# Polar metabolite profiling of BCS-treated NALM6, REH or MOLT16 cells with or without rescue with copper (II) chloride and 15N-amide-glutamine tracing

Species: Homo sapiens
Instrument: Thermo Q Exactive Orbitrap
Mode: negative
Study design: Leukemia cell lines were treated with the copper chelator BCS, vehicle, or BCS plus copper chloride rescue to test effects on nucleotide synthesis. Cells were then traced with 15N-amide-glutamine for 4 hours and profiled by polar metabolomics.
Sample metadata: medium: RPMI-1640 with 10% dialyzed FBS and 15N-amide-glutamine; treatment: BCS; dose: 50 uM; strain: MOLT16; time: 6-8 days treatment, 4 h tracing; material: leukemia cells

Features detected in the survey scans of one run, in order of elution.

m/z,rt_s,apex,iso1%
244.085,151,1.7e5,-
127.053,151,1.6e5,-
382.985,152,2.4e5,-
848.603,152,2.4e5,-
113.037,152,2.0e5,-
182.988,154,5.4e5,-
135.071,154,1.9e5,-
381.982,155,1.5e6,-
591.160,157,5.6e5,41
179.001,157,2.6e5,-
179.991,157,2.1e5,-
183.014,157,1.7e5,-
178.985,157,1.6e5,-
143.073,157,1.6e5,-
167.084,158,3.2e5,-
80.965,160,1.4e6,-
136.063,160,2.5e5,-
205.063,160,1.9e5,-
198.080,160,1.7e5,-
353.100,160,1.7e5,-
746.515,160,1.7e5,-
260.050,160,1.7e5,-
201.079,160,1.7e5,-
135.053,161,1.1e6,-
261.938,161,7.8e5,-
220.020,161,6.8e5,-
277.084,161,5.6e5,-
91.022,161,5.2e5,-
448.967,161,4.5e5,-
413.943,161,4.3e5,-
131.038,161,2.5e5,-
210.024,161,2.4e5,-
338.100,161,2.3e5,31
570.041,161,2.1e5,14
794.556,161,2.1e5,-
249.089,161,1.8e5,-
248.076,161,1.8e5,-
503.983,161,1.6e5,-
112.989,161,1.6e5,-
847.592,161,1.5e5,-
126.013,163,7.4e5,-
101.062,163,2.6e5,-
128.010,163,2.1e5,-
235.074,163,1.9e5,-
135.053,164,8.7e5,-
260.029,164,3.3e5,-
192.068,164,2.0e5,-
247.073,166,1.6e6,-
219.078,166,1.1e6,11
136.055,166,8.4e5,-
365.065,166,3.7e5,-
310.004,166,3.7e5,18
519.071,166,2.4e5,-
213.983,166,2.0e5,-
423.061,166,2.0e5,10
204.052,166,1.8e5,-
147.022,167,1.7e6,7
180.989,167,1.5e6,-
122.009,167,1.2e6,-
161.991,167,1.2e6,-
223.986,167,7.3e5,-
170.011,167,5.4e5,-
522.084,167,4.7e5,-
224.979,167,3.5e5,-
178.985,167,2.5e5,-
179.000,167,2.2e5,-
171.989,167,2.2e5,-
191.048,167,2.1e5,-
200.004,167,1.9e5,-
122.004,167,1.9e5,-
153.024,167,1.7e5,-
139.025,167,1.7e5,-
168.014,167,1.6e5,-
123.988,167,1.5e5,-
135.053,169,8.2e5,-
107.026,169,2.1e5,-
144.032,171,5.8e5,-
149.995,171,1.7e5,-
181.063,173,6.9e5,-
107.038,173,6.7e5,-
407.002,173,4.2e5,-
84.009,173,4.1e5,-
165.994,173,3.2e5,-
113.037,173,2.8e5,-
135.068,173,2.5e5,-
152.048,173,2.5e5,-
179.993,173,1.9e5,-
138.069,173,1.9e5,-
161.048,173,1.9e5,-
186.080,173,1.6e5,-
553.098,174,2.2e5,12
211.074,174,1.6e5,-
116.027,174,1.6e5,-
100.041,176,1.2e6,-
136.055,176,7.0e5,-
137.074,176,2.1e5,-
552.095,177,9.1e5,-
116.037,177,3.2e5,-
763.562,179,1.7e5,-
339.030,180,1.7e6,18
121.031,180,1.4e6,-
366.971,180,1.1e6,-
353.050,180,3.6e5,-
526.133,180,3.0e5,31
533.993,180,2.4e5,30
563.020,180,2.1e5,-
492.878,180,2.1e5,-
198.042,180,2.1e5,-
885.552,180,1.8e5,-
299.042,180,1.5e5,-
577.090,182,4.1e5,-
548.063,182,4.0e5,29
354.030,182,3.0e5,8
397.948,182,9.3e5,-
209.058,182,4.7e5,-
219.042,182,3.1e5,-
113.001,182,1.6e5,-
135.017,183,3.7e5,-
179.048,183,3.1e5,-
442.933,183,2.0e5,-
220.020,185,6.6e5,-
179.001,185,2.2e5,-
151.007,185,2.0e5,-
263.068,185,1.7e5,-
491.885,185,1.6e5,-
178.985,186,2.0e5,-
293.079,188,2.2e5,-
490.882,189,7.7e5,-
202.037,189,3.0e5,-
171.989,189,2.0e5,-
323.089,189,1.9e5,-
80.965,191,1.5e6,-
132.058,192,1.5e6,-
121.054,192,8.8e5,-
145.054,192,7.8e5,-
171.069,192,7.2e5,-
133.054,192,5.7e5,-
209.004,192,5.7e5,-
147.069,192,5.1e5,-
131.038,192,4.8e5,-
157.053,192,4.8e5,-
175.064,192,4.8e5,-
159.069,192,4.7e5,-
160.053,192,3.9e5,-
189.080,192,3.5e5,-
179.058,192,3.4e5,-
146.074,192,3.3e5,-
138.069,192,2.8e5,-
177.080,192,2.7e5,-
144.058,192,2.4e5,-
200.095,192,2.0e5,-
146.038,192,2.0e5,-
173.084,192,2.0e5,-
228.090,192,1.7e5,-
107.038,195,3.5e5,-
110.038,195,2.9e5,-
178.986,195,2.1e5,-
116.027,195,2.0e5,-
107.026,195,1.9e5,-
178.987,195,1.9e5,-
115.042,197,1.9e5,-
319.970,198,1.8e6,17
256.047,199,1.1e6,-
193.063,199,7.7e5,-
161.011,199,6.4e5,-
135.100,199,2.0e5,-
179.991,199,1.8e5,-
287.998,199,1.7e5,-
167.995,201,2.2e6,-
135.032,201,1.1e6,-
163.053,201,6.8e5,-
71.014,201,4.4e5,-
179.002,201,2.2e5,-
341.100,201,2.2e5,-
175.053,201,2.1e5,-
179.057,201,1.8e5,-
182.047,201,1.8e5,-
140.001,201,1.7e5,-
153.990,201,1.5e5,-
396.999,202,1.3e6,-
378.990,202,9.4e5,-
151.965,202,1.2e6,-
89.025,202,1.2e6,-
117.021,202,1.1e6,-
260.923,202,5.8e5,-
512.063,202,3.2e5,27
152.037,202,3.2e5,-
370.036,202,2.7e5,9
441.080,202,2.2e5,-
96.978,202,2.0e5,-
166.986,202,2.0e5,-
223.074,202,2.0e5,-
151.007,202,1.9e5,-
290.980,204,8.2e5,18
154.016,204,7.7e5,-
186.006,204,4.3e5,-
152.001,204,3.8e5,-
427.171,204,3.2e5,-
135.053,204,3.0e5,-
392.987,204,2.8e5,-
